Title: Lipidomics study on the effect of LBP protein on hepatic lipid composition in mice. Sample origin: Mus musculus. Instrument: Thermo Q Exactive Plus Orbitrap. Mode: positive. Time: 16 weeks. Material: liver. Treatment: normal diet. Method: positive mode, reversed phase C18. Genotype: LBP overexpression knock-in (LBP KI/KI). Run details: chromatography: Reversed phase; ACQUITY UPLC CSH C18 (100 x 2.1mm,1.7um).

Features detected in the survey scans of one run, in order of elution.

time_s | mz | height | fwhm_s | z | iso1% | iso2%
483 | 879.501 | 1.5e6 | 7 | 1 | 55 | -
483 | 806.500 | 1.3e6 | 8 | 1 | 40 | -
483 | 880.590 | 9.1e5 | 11 | 1 | 46 | 21
483 | 873.486 | 5.9e5 | 6 | - | - | -
483 | 828.480 | 4.4e5 | 8 | 1 | 50 | -
483 | 947.488 | 4.3e5 | 7 | - | - | -
483 | 941.472 | 3.2e5 | 6 | 1 | 34 | -
483 | 889.457 | 1.9e5 | 6 | - | - | -
483 | 822.465 | 1.7e5 | 7 | - | - | -
483 | 881.840 | 1.7e5 | 17 | - | - | -
483 | 294.216 | 1.0e5 | 75 | - | - | -
483 | 202.108 | 9.5e4 | 42 | - | - | -
483 | 429.374 | 9.2e4 | 12 | - | - | -
485 | 810.580 | 3.8e5 | 7 | - | - | -
485 | 280.098 | 9.9e4 | 10 | - | - | -
485 | 844.446 | 9.6e4 | 6 | - | - | -
486 | 814.539 | 7.7e5 | 7 | - | - | -
486 | 271.228 | 2.6e5 | 458 | - | - | -
486 | 549.490 | 1.4e5 | 7 | - | - | -
486 | 851.792 | 9.8e4 | 13 | - | - | -
488 | 850.255 | 2.1e6 | 6 | 1 | 85 | 62
488 | 810.532 | 1.1e6 | 8 | 1 | 43 | 19
488 | 832.516 | 3.0e5 | 7 | 1 | 44 | -
488 | 330.301 | 1.1e5 | 21 | - | - | -
488 | 460.365 | 1.1e5 | 99 | - | - | -
488 | 243.020 | 1.0e5 | 14 | - | - | -
489 | 883.534 | 1.8e6 | 7 | 1 | 55 | -
489 | 861.552 | 1.3e6 | 7 | 1 | 54 | 19
489 | 856.588 | 9.9e5 | 7 | 1 | 50 | -
489 | 815.606 | 6.2e5 | 7 | - | - | -
489 | 905.517 | 5.6e5 | 7 | - | - | -
489 | 906.609 | 3.5e5 | 6 | 1 | 58 | -
489 | 800.595 | 3.4e5 | 4 | - | - | -
489 | 914.514 | 2.8e5 | 8 | 1 | 54 | -
489 | 899.499 | 2.7e5 | 7 | - | - | -
489 | 397.755 | 2.4e5 | 7 | - | - | -
489 | 712.496 | 2.2e5 | 6 | - | - | -
489 | 898.489 | 2.2e5 | 7 | - | - | -
489 | 876.509 | 1.7e5 | 11 | - | - | -
489 | 221.155 | 1.0e5 | 91 | - | - | -
489 | 928.594 | 9.9e4 | 10 | - | - | -
489 | 544.460 | 9.0e4 | 36 | - | - | -
489 | 253.144 | 8.6e4 | 14 | - | - | -
490 | 804.048 | 4.9e5 | 8 | - | - | -
490 | 840.509 | 3.4e5 | 7 | - | - | -
490 | 836.497 | 2.9e5 | 8 | - | - | -
490 | 908.494 | 1.9e5 | 10 | - | - | -
490 | 532.423 | 1.5e5 | 51 | - | - | -
490 | 281.176 | 1.4e5 | 100 | - | - | -
490 | 325.202 | 1.1e5 | 62 | - | - | -
490 | 469.355 | 1.1e5 | 35 | - | - | -
490 | 270.244 | 9.7e4 | 187 | - | - | -
490 | 371.317 | 9.7e4 | 55 | - | - | -
490 | 315.254 | 9.5e4 | 84 | - | - | -
492 | 896.543 | 1.8e6 | 7 | 1 | 45 | 15
492 | 201.640 | 8.3e5 | 7 | - | - | -
492 | 711.544 | 5.0e5 | 7 | 1 | 45 | -
492 | 201.891 | 4.5e5 | 7 | - | - | -
492 | 201.646 | 4.4e5 | 7 | - | - | -
492 | 301.548 | 3.4e5 | 8 | - | - | -
492 | 890.523 | 3.1e5 | 7 | 1 | 54 | -
492 | 1584.100 | 3.1e5 | 6 | 1 | 99 | -
492 | 964.529 | 2.8e5 | 7 | - | - | -
492 | 201.897 | 2.3e5 | 7 | - | - | -
492 | 422.763 | 2.1e5 | 6 | - | - | -
492 | 265.217 | 1.8e5 | 221 | - | - | -
492 | 864.627 | 1.4e5 | 6 | - | - | -
492 | 784.555 | 1.3e5 | 13 | - | - | -
492 | 476.360 | 1.3e5 | 53 | - | - | -
492 | 274.166 | 1.2e5 | 345 | - | - | -
492 | 258.099 | 1.2e5 | 51 | - | - | -
492 | 249.149 | 1.2e5 | 35 | - | - | -
492 | 208.134 | 1.1e5 | 18 | - | - | -
492 | 323.186 | 1.0e5 | 36 | - | - | -
492 | 233.191 | 1.0e5 | 235 | - | - | -
492 | 488.361 | 1.0e5 | 38 | - | - | -
492 | 313.202 | 9.6e4 | 31 | - | - | -
492 | 530.408 | 9.2e4 | 28 | - | - | -
493 | 818.572 | 2.1e6 | 7 | 1 | 53 | 19
493 | 760.519 | 4.1e5 | 6 | - | - | -
493 | 815.547 | 3.9e5 | 6 | - | - | -
493 | 301.541 | 2.8e5 | 10 | - | - | -
493 | 887.516 | 2.8e5 | 7 | 1 | 82 | -
493 | 913.528 | 2.7e5 | 7 | - | - | -
493 | 865.622 | 2.6e5 | 7 | 1 | 64 | -
493 | 502.412 | 2.3e5 | 190 | - | - | -
493 | 791.040 | 2.1e5 | 7 | - | - | -
493 | 886.511 | 1.8e5 | 7 | - | - | -
493 | 345.265 | 1.8e5 | 51 | - | - | -
493 | 271.191 | 1.7e5 | 139 | - | - | -
493 | 275.202 | 1.6e5 | 384 | - | - | -
493 | 243.160 | 1.5e5 | 110 | - | - | -
493 | 285.243 | 1.5e5 | 94 | - | - | -
493 | 766.541 | 1.5e5 | 7 | - | - | -
493 | 474.381 | 1.4e5 | 60 | - | - | -
493 | 257.139 | 1.4e5 | 47 | - | - | -
493 | 241.181 | 1.3e5 | 112 | - | - | -
493 | 239.201 | 1.2e5 | 33 | - | - | -
493 | 861.505 | 1.2e5 | 7 | - | - | -
493 | 269.139 | 1.2e5 | 44 | - | - | -
493 | 264.197 | 1.2e5 | 54 | - | - | -
493 | 225.149 | 1.1e5 | 29 | - | - | -
493 | 663.457 | 1.0e5 | 68 | - | - | -
493 | 228.197 | 9.4e4 | 40 | - | - | -
493 | 263.165 | 8.9e4 | 87 | - | - | -
495 | 818.513 | 1.4e6 | 6 | 1 | 44 | 28
495 | 870.527 | 1.1e6 | 6 | 1 | 60 | -
495 | 832.588 | 8.8e5 | 8 | 1 | 56 | -
495 | 840.554 | 3.4e5 | 7 | 1 | 58 | -
495 | 504.392 | 2.1e5 | 213 | - | - | -
495 | 864.514 | 2.1e5 | 11 | - | - | -
495 | 900.506 | 1.8e5 | 15 | - | - | -
495 | 721.588 | 1.5e5 | 6 | - | - | -
495 | 689.499 | 1.3e5 | 11 | - | - | -
495 | 239.129 | 1.1e5 | 47 | - | - | -
495 | 367.248 | 1.0e5 | 24 | - | - | -
496 | 754.540 | 1.8e5 | 10 | - | - | -
496 | 237.150 | 1.2e5 | 32 | - | - | -
496 | 202.108 | 9.7e4 | 24 | - | - | -
497 | 760.489 | 1.8e6 | 7 | 1 | 53 | -
497 | 876.805 | 1.0e6 | 6 | 1 | 56 | -
497 | 874.789 | 8.7e5 | 8 | 1 | 61 | -
497 | 782.474 | 6.9e5 | 6 | 1 | 55 | -
497 | 907.535 | 6.5e5 | 7 | - | - | -
497 | 850.788 | 2.6e5 | 4 | - | - | -
497 | 904.834 | 1.9e5 | 13 | - | - | -
497 | 886.556 | 1.6e5 | 11 | - | - | -
497 | 516.428 | 1.5e5 | 185 | - | - | -
497 | 844.444 | 1.4e5 | 6 | - | - | -
497 | 383.318 | 1.1e5 | 144 | - | - | -
497 | 297.171 | 1.0e5 | 61 | - | - | -
497 | 255.197 | 9.4e4 | 22 | - | - | -
499 | 762.510 | 1.3e6 | 8 | 1 | 50 | -
500 | 764.549 | 2.1e6 | 7 | 1 | 46 | 10
500 | 575.506 | 1.8e6 | 7 | 1 | 45 | 8
500 | 769.503 | 1.1e6 | 7 | 1 | 43 | -
500 | 747.521 | 5.9e5 | 7 | 1 | 37 | -
500 | 881.761 | 2.0e5 | 8 | - | - | -
500 | 526.434 | 1.6e5 | 79 | - | - | -
500 | 512.418 | 1.1e5 | 73 | - | - | -
500 | 350.894 | 1.0e5 | 22 | - | - | -
500 | 388.256 | 9.6e4 | 17 | - | - | -
501 | 601.522 | 1.9e6 | 7 | 1 | 39 | 10
501 | 809.578 | 1.7e6 | 7 | 1 | 29 | -
501 | 883.536 | 1.3e6 | 6 | 1 | 50 | -
501 | 861.553 | 8.6e5 | 8 | 1 | 44 | -
501 | 905.518 | 4.7e5 | 6 | 1 | 47 | -
501 | 906.609 | 2.9e5 | 8 | 1 | 41 | -
501 | 899.502 | 1.6e5 | 6 | - | - | -
503 | 718.542 | 6.1e5 | 7 | 1 | 40 | -
503 | 882.601 | 1.5e5 | 14 | - | - | -
503 | 483.371 | 1.4e5 | 10 | - | - | -
503 | 888.517 | 1.2e5 | 7 | - | - | -
503 | 255.124 | 9.6e4 | 19 | - | - | -
503 | 546.439 | 9.0e4 | 19 | - | - | -
503 | 295.192 | 8.8e4 | 22 | - | - | -
504 | 820.529 | 2.1e6 | 6 | 1 | 54 | 38
504 | 805.057 | 6.5e5 | 6 | - | - | -
504 | 940.532 | 4.1e5 | 6 | 1 | 66 | -
504 | 866.527 | 4.0e5 | 6 | 1 | 54 | -
504 | 841.623 | 3.9e5 | 7 | 1 | 69 | -
504 | 862.513 | 3.4e5 | 6 | - | - | -
504 | 934.514 | 3.1e5 | 7 | - | - | -
504 | 772.493 | 2.9e5 | 6 | 1 | 36 | -
504 | 889.531 | 2.8e5 | 6 | - | - | -
504 | 840.626 | 2.6e5 | 6 | - | - | -
504 | 301.542 | 2.5e5 | 6 | - | - | -
504 | 410.763 | 2.4e5 | 6 | - | - | -
504 | 882.496 | 2.2e5 | 6 | - | - | -
504 | 924.508 | 2.0e5 | 8 | 1 | 71 | -
504 | 201.135 | 1.8e5 | 6 | - | - | -
504 | 826.607 | 1.7e5 | 7 | - | - | -
504 | 1002.502 | 1.6e5 | 7 | - | - | -
504 | 902.524 | 1.6e5 | 7 | - | - | -
504 | 950.486 | 1.4e5 | 7 | - | - | -
504 | 1018.476 | 1.3e5 | 6 | - | - | -
504 | 201.113 | 1.3e5 | 14 | - | - | -
504 | 796.520 | 1.2e5 | 6 | - | - | -
504 | 253.181 | 1.2e5 | 26 | - | - | -
504 | 253.254 | 1.1e5 | 19 | - | - | -
504 | 512.506 | 1.0e5 | 22 | - | - | -
504 | 330.301 | 9.7e4 | 22 | - | - | -
504 | 824.583 | 9.6e4 | 12 | - | - | -
504 | 242.122 | 9.4e4 | 14 | - | - | -
504 | 586.544 | 8.6e4 | 15 | - | - | -
506 | 750.510 | 1.4e6 | 7 | 1 | 48 | 20
506 | 790.535 | 8.7e5 | 7 | 1 | 54 | -
506 | 719.575 | 4.1e5 | 7 | 1 | 50 | -
506 | 858.527 | 1.3e5 | 6 | - | - | -
506 | 687.205 | 1.3e5 | 39 | - | - | -
506 | 232.117 | 1.3e5 | 22 | - | - | -
506 | 656.586 | 9.5e4 | 24 | - | - | -
506 | 613.563 | 9.3e4 | 21 | - | - | -
506 | 311.187 | 8.7e4 | 12 | - | - | -
507 | 613.523 | 1.3e6 | 7 | 1 | 47 | -
507 | 904.595 | 8.5e5 | 7 | 1 | 49 | -
507 | 627.538 | 5.2e5 | 8 | - | - | -
507 | 909.551 | 4.7e5 | 7 | 1 | 48 | -
507 | 917.517 | 4.2e5 | 6 | - | - | -
507 | 887.569 | 2.4e5 | 7 | 1 | 65 | -
